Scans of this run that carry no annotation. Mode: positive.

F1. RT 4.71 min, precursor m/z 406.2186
intense (over 33%) at m/z 406.219 274.177.
faint (up to 8%) at m/z 275.181 109.064.

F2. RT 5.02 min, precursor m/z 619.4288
intense (over 33%) at m/z 338.229 304.187.
moderate (8 to 33%) at m/z 305.191 339.232.
faint (up to 8%) at m/z 70.065 156.099 109.065 95.049 491.239.

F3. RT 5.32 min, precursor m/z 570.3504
intense (over 33%) at m/z 570.357 373.208.
moderate (8 to 33%) at m/z 176.068 416.214.
faint (up to 8%) at m/z 374.213 70.065 290.172 219.073 304.174 390.235 303.166 193.094 220.130 95.085 280.170 107.049 109.065 164.068 262.159 95.049 177.071.

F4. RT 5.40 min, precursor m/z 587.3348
intense (over 33%) at m/z 336.147 308.153.
moderate (8 to 33%) at m/z 415.225 307.132 183.069 290.142 200.059 201.079.
faint (up to 8%) at m/z 337.151 182.048 240.090 252.126 306.137 309.156 185.084 331.168 249.090 228.054 377.174 211.063.

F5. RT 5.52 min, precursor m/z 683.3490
intense (over 33%) at m/z 337.159.
moderate (8 to 33%) at m/z 369.185 683.353.
faint (up to 8%) at m/z 338.161 227.175.

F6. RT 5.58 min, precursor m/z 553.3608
intense (over 33%) at m/z 304.188.
moderate (8 to 33%) at m/z 272.162 107.049 305.191 535.287.
faint (up to 8%) at m/z 534.284 205.158 187.148 403.225 163.148 404.229 138.055 161.132 517.277 516.273 304.098 232.096 108.052 474.266 107.085 202.086 119.085 285.184.

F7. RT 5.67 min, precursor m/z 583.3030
intense (over 33%) at m/z 334.132 306.137 288.126.
moderate (8 to 33%) at m/z 537.299 329.153 331.130 335.135 375.158.
faint (up to 8%) at m/z 307.140 271.144 324.147 387.192 538.303 352.142 199.064 265.073 289.130 175.015 393.253 330.155 70.065 107.049.

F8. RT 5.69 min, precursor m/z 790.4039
intense (over 33%) at m/z 387.192 331.129.
moderate (8 to 33%) at m/z 175.015 388.195.
faint (up to 8%) at m/z 332.133 275.067 316.284 83.049 231.078 405.222 101.060 60.045 199.071 70.065.

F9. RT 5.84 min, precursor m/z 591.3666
intense (over 33%) at m/z 338.163 356.173 310.168 307.132 379.189.
moderate (8 to 33%) at m/z 328.179 417.241 200.059 435.252 182.048 591.364.
faint (up to 8%) at m/z 339.166 574.273 70.065 458.268 351.194 228.054 203.095 357.177 545.267 223.075 380.192 311.172 325.143 249.090 172.028 292.156 218.069 321.111 84.960 221.106 544.267 308.135 289.120 333.184 205.110.

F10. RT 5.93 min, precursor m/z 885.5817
intense (over 33%) at m/z 318.299.
moderate (8 to 33%) at m/z 300.289 282.278 319.302.
faint (up to 8%) at m/z 85.028 301.292 270.279.

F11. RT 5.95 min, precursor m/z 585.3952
intense (over 33%) at m/z 585.396 369.224.
faint (up to 8%) at m/z 370.227 70.065 239.161 481.349 107.049 386.203 388.219 387.189.

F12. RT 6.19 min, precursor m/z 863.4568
intense (over 33%) at m/z 863.457 531.276 371.166 203.052.
moderate (8 to 33%) at m/z 369.223 532.279 703.347 803.436.
faint (up to 8%) at m/z 372.170 209.114 109.101 295.150 183.099 185.042 151.112 123.116 133.101 643.329 355.171 81.070 67.054 370.226 201.037 307.223 804.444 701.403 704.347 541.294 169.121 107.085 204.055.

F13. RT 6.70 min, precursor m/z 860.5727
intense (over 33%) at m/z 507.283 146.981 566.356 206.055.
moderate (8 to 33%) at m/z 86.096 508.286 567.359.
faint (up to 8%) at m/z 383.291.

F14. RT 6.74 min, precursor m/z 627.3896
intense (over 33%) at m/z 351.183 333.172 627.391 374.199.
moderate (8 to 33%) at m/z 369.193 352.186.
faint (up to 8%) at m/z 375.201 392.210 334.176 70.065 370.197 237.148.

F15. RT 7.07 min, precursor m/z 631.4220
intense (over 33%) at m/z 353.199 335.188 376.215 631.423.
moderate (8 to 33%) at m/z 354.202 371.210 336.192.
faint (up to 8%) at m/z 213.079 377.218 231.090 317.178 253.111 229.074 95.085 236.095 394.224 109.101.

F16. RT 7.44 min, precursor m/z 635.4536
intense (over 33%) at m/z 355.215 337.204 378.230.
moderate (8 to 33%) at m/z 635.454 213.079 231.090 373.225 319.193 356.218.
faint (up to 8%) at m/z 236.095 229.074 338.206 379.233 360.220 396.242 254.106 419.257 247.085 252.090 325.204.

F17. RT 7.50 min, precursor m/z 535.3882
intense (over 33%) at m/z 255.148 237.138 535.388.
moderate (8 to 33%) at m/z 256.152 222.114.
faint (up to 8%) at m/z 238.141 156.080 197.107 185.107 184.075 72.081.

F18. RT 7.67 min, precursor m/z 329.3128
intense (over 33%) at m/z 62.060.
moderate (8 to 33%) at m/z 63.063 64.064 311.283.
faint (up to 8%) at m/z 329.313 69.070 310.301 63.057 83.085 81.070 95.085 70.073 97.101 96.089 84.089 67.054.

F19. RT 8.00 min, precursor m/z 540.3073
intense (over 33%) at m/z 418.234 540.307 433.257.
moderate (8 to 33%) at m/z 434.262 419.237 256.152.
faint (up to 8%) at m/z 238.141 255.149 257.155 237.138 239.143 459.261 256.095.

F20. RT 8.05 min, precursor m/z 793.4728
intense (over 33%) at m/z 793.470 293.125.
faint (up to 8%) at m/z 292.187 524.276 667.369 341.110 506.267 290.172 236.055 274.177 507.270 523.238 611.341 291.176 775.454 776.448 323.100 562.260 109.050 668.373 593.332 198.974 235.154 525.279 479.252 508.279 765.469.

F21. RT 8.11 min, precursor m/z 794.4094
intense (over 33%) at m/z 293.125.
moderate (8 to 33%) at m/z 294.128 236.055.
faint (up to 8%) at m/z 524.277 292.187 81.070 95.085 341.110 667.371 506.268 109.101 274.178 507.268 67.054 525.279 775.453 297.221.

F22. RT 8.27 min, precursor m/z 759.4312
intense (over 33%) at m/z 759.430 184.073.
moderate (8 to 33%) at m/z 272.161.
faint (up to 8%) at m/z 86.096 503.214 492.250 185.076 290.172 125.000 493.256 60.081 283.262.

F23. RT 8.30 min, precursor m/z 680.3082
intense (over 33%) at m/z 465.131 609.260 680.309 412.156.
moderate (8 to 33%) at m/z 637.292 438.143 610.263 466.133 421.141 440.189 364.071 336.076 288.052 270.041 147.116 447.118 442.203.
faint (up to 8%) at m/z 483.206 448.127 485.223 638.296 341.090 453.182 391.054 189.127 413.159 187.148 406.080 662.298 512.206 463.149 95.085 582.246 175.148 152.107 462.151.

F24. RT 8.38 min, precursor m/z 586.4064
intense (over 33%) at m/z 335.218 586.406 274.177 247.130 292.188 70.065.
moderate (8 to 33%) at m/z 290.172 136.037 336.222.
faint (up to 8%) at m/z 340.260 317.208 166.084 95.085 81.070 386.265 306.167 275.180 110.057 92.047 164.068 207.099 248.134 293.191 109.101 517.349 223.130 291.177 208.131.

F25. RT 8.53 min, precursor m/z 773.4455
intense (over 33%) at m/z 773.446.
moderate (8 to 33%) at m/z 272.161.
faint (up to 8%) at m/z 503.214 506.265 290.172 507.273 254.042 323.099 397.171 396.165 459.226 729.460 745.440 485.204 109.049 593.331 216.050 108.042 637.395 504.216 273.165 447.225 524.280 246.146 730.448.

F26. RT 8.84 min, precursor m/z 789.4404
intense (over 33%) at m/z 789.441.
moderate (8 to 33%) at m/z 272.161 184.073 503.214.
faint (up to 8%) at m/z 323.099 504.216 254.042 273.164 396.164 216.050 397.172 691.369 86.096 540.271 771.427 185.077 485.202 459.225 525.272 522.259 609.323 286.140 86.060 288.156 95.085 378.155 305.089 290.172 706.392 125.000 217.057 295.104 70.065 523.267 772.428.

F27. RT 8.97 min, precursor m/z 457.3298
intense (over 33%) at m/z 95.085 149.132 109.101 81.070 135.117 121.101 107.085 123.117 163.148 177.090 139.075 205.195 167.070 93.070 137.132 237.111 69.070.
moderate (8 to 33%) at m/z 191.179 177.163 205.122 439.312 195.101 67.054 147.116 83.085 119.085 137.059 161.132 203.179 133.101 151.075 175.147 97.101 301.251 189.163 159.116.

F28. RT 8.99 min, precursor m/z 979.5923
intense (over 33%) at m/z 979.592 699.352 537.302.
moderate (8 to 33%) at m/z 700.356.
faint (up to 8%) at m/z 538.305 365.104 817.539 306.278 421.130 347.093 259.078 203.052 818.543 307.281 575.501.

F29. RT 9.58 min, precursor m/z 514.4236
intense (over 33%) at m/z 514.429 234.185 70.065 81.070 95.085 96.044.
moderate (8 to 33%) at m/z 109.101 147.116 252.195 236.200 137.132 67.054 107.085 263.236 69.070 358.273 98.060 350.305 123.117 165.127 105.070 235.188.
faint (up to 8%) at m/z 121.101 332.294 93.070 68.049 254.211 83.085 264.195 72.081 55.054 79.054 119.085 135.117 140.106 91.054.

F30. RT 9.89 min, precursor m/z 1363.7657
intense (over 33%) at m/z 1363.764 484.213 412.156.
moderate (8 to 33%) at m/z 502.224 841.440 525.240 912.491 769.383 697.310 430.166 869.472 501.216 465.130 410.139 935.481 236.089.
faint (up to 8%) at m/z 440.187 607.242 609.297 823.432 485.220 483.207 380.218 453.182 842.443 797.416 413.160 428.149 679.301 625.254 163.023 913.493 596.252 482.202 466.203 426.133.

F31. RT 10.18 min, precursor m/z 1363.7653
intense (over 33%) at m/z 1363.765 484.213 412.156 502.224 841.440.
moderate (8 to 33%) at m/z 525.240 769.383 912.491 697.311 430.166 501.216 869.473 935.480 485.218 236.089 465.131 440.187 823.431 842.443 410.139 607.244 483.206 380.218 412.281.
faint (up to 8%) at m/z 797.415 609.298 453.183 679.302 596.252 770.386 163.023 503.228 482.202 413.160 428.151 625.255.

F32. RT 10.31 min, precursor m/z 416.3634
intense (over 33%) at m/z 151.075 416.363.
moderate (8 to 33%) at m/z 191.106 150.067 152.082 200.091 398.267.
faint (up to 8%) at m/z 164.083 177.091 156.101 168.101 192.110 399.272 214.106 205.122 380.257.

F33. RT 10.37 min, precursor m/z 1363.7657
intense (over 33%) at m/z 1363.765 484.213 412.156.
moderate (8 to 33%) at m/z 502.224 841.440 912.491 525.240 769.382 697.311 501.216 430.166 869.472 935.481.
faint (up to 8%) at m/z 236.089 465.131 410.139 485.219 823.432 440.187 607.243 453.182 380.218 483.206 842.442 609.298 412.280 679.300 797.414 913.493 428.151 413.160 596.252 163.023 482.202 799.430 625.253.

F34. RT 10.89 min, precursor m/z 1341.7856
intense (over 33%) at m/z 912.491 484.213 412.156 841.440 502.223 501.216 525.240 894.480 430.166.
moderate (8 to 33%) at m/z 913.492 869.470 697.310 483.206 823.428 769.384 410.139 842.444 485.219 440.187 412.281 465.132 607.242 609.298 428.149 453.183 413.160 797.408 482.203 408.122 596.253 851.452 895.492 466.205 876.468 679.301 503.226.

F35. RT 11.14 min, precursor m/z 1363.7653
intense (over 33%) at m/z 1363.763 484.213 412.156.
moderate (8 to 33%) at m/z 841.440 502.223 912.491 525.239 935.480 769.383 697.312 380.218 501.217 236.089 430.166 869.472 410.138 465.130 607.247.
faint (up to 8%) at m/z 163.024 823.427 453.183 412.281 440.186 934.473 406.233 913.492 485.220 483.205 797.415 609.300 679.301 842.447 434.262 936.480 524.201 413.160.

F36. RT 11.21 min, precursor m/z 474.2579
intense (over 33%) at m/z 474.257.
moderate (8 to 33%) at m/z 273.058 229.068 62.982 430.232 456.247.
faint (up to 8%) at m/z 241.069 190.083 171.997 173.005 77.969 441.751 404.216 214.082 403.203 227.197 86.941 389.867.

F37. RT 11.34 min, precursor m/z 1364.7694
intense (over 33%) at m/z 1364.767 484.213 412.156.
moderate (8 to 33%) at m/z 502.223 841.441 912.492 913.493 525.240 485.216 842.441 236.089 697.310 935.478 413.159 936.482 430.167 769.380 380.218 501.215 163.023 770.389 869.473 465.132 410.139 503.224.
faint (up to 8%) at m/z 607.244 526.244 453.186 698.312 440.186 823.429 412.285 483.208 406.237 609.297 934.477.

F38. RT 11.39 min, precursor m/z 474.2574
intense (over 33%) at m/z 474.258.
moderate (8 to 33%) at m/z 273.058 229.069 62.982 190.083 173.006 241.068.
faint (up to 8%) at m/z 456.245 430.232 257.712 402.206 214.081 430.289 368.042 95.108 78.900.

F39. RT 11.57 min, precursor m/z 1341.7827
intense (over 33%) at m/z 484.213 412.156 912.492 502.223 841.441 501.216 430.166 525.240.
moderate (8 to 33%) at m/z 894.478 869.473 769.383 410.140 483.206 465.132 823.427 697.312 609.297 440.188 412.281 453.184 485.220 913.499 607.244 408.124 466.205 851.456 596.254 413.160 842.442 482.204 428.149 895.478 625.252.
faint (up to 8%) at m/z 797.416 679.301 479.146.

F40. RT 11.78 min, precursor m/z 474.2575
intense (over 33%) at m/z 474.257.
moderate (8 to 33%) at m/z 229.068 273.058 62.982 190.083 456.246.
faint (up to 8%) at m/z 241.068 173.005 430.232 214.081 404.215 403.206 242.074 429.119 97.973 77.969 291.020 345.155 69.070 153.981 467.791 406.844.

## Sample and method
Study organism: Alternaria
Instrument: Q Exactive
Preparation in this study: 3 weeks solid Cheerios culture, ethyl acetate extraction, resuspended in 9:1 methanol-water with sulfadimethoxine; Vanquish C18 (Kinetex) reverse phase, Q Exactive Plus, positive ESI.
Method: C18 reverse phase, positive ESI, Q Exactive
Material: fungal culture extract
Extract: ethyl acetate
Time: 3 weeks
Dataset: Chemical and Genetic Fungal Diversity
Keywords: LCMS, ALTERNARIA
